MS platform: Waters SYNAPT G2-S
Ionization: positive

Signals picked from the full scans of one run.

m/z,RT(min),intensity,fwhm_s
90.968,1.81,9.9e1,9
191.909,1.81,7.5e1,5
99.961,1.84,1.6e2,28
173.926,1.84,1.3e2,13
414.274,1.85,9.2e1,8
230.886,1.86,3.7e2,14
195.997,1.86,1.8e2,4
161.005,1.86,1.7e2,11
284.237,1.86,1.6e2,10
127.949,1.86,1.4e2,8
217.854,1.86,1.1e2,9
140.995,1.88,2.7e2,20
166.988,1.88,1.4e2,8
92.959,1.88,1.2e2,11
133.921,1.88,1.1e2,17
114.960,1.92,3.8e2,7
241.880,1.92,1.7e2,13
162.929,1.92,8.9e1,11
194.112,1.94,3.2e2,17
301.071,1.94,2.0e2,8
230.882,1.94,1.5e2,9
186.894,1.94,1.4e2,9
138.984,1.94,1.4e2,14
189.941,1.94,1.3e2,6
112.963,1.94,1.1e2,11
171.143,1.95,3.7e2,11
104.001,1.95,3.6e2,12
199.178,1.95,1.0e2,10
223.904,1.98,2.2e2,7
250.113,1.98,1.1e2,10
207.980,1.98,8.0e1,6
301.075,1.99,4.2e2,7
219.931,1.99,1.8e2,8
152.972,1.99,1.6e2,7
181.102,1.99,1.6e2,5
182.128,1.99,8.0e1,6
102.005,2.00,3.2e2,7
214.137,2.00,2.0e2,4
177.943,2.00,1.2e2,5
105.027,2.00,1.1e2,19
219.054,2.00,9.1e1,6
268.907,2.00,2.7e2,4
130.001,2.00,1.4e2,10
192.936,2.00,1.3e2,5
161.006,2.02,2.3e2,4
172.128,2.02,1.4e2,5
284.293,2.02,1.4e2,5
184.878,2.02,1.1e2,10
140.954,2.03,1.7e2,6
133.919,2.03,1.5e2,4
142.962,2.05,1.2e2,8
170.091,2.05,1.2e2,9
279.861,2.05,1.1e2,18
154.977,2.05,2.7e2,9
281.098,2.05,1.2e2,6
200.139,2.06,2.6e2,13
246.860,2.06,2.5e2,5
140.960,2.06,2.5e2,13
204.111,2.06,1.9e2,5
284.237,2.06,1.7e2,7
93.967,2.06,1.6e2,6
131.074,2.06,1.3e2,7
160.958,2.06,1.1e2,8
158.955,2.06,1.0e2,9
236.934,2.06,9.6e1,7
155.968,2.06,8.7e1,7
268.910,2.07,2.2e2,7
109.962,2.08,1.5e2,18
414.275,2.08,7.4e1,7
139.956,2.13,2.2e2,10
92.959,2.13,1.3e2,11
294.849,2.13,1.0e2,9
96.930,2.13,1.0e2,8
196.907,2.13,8.6e1,8
134.937,2.14,2.5e2,9
140.061,2.14,2.1e2,13
199.175,2.14,2.0e2,9
152.973,2.14,1.6e2,4
184.108,2.16,6.8e1,8
192.142,2.16,5.3e1,6
138.957,2.17,2.8e2,8
125.979,2.17,2.4e2,4
197.124,2.17,2.2e2,9
86.945,2.17,1.2e2,10
180.967,2.17,7.6e1,7
214.912,2.19,3.1e2,16
166.951,2.19,2.4e2,19
122.052,2.19,1.9e2,6
391.265,2.19,1.6e2,4
191.912,2.19,1.1e2,19
99.961,2.19,1.9e2,9
172.979,2.19,8.7e1,4
114.977,2.20,1.2e2,5
166.987,2.20,1.1e2,6
181.100,2.20,9.6e1,5
130.960,2.20,6.9e1,3
301.074,2.22,3.3e2,5
142.955,2.22,2.5e2,7
246.858,2.22,2.1e2,10
91.047,2.22,9.6e1,7
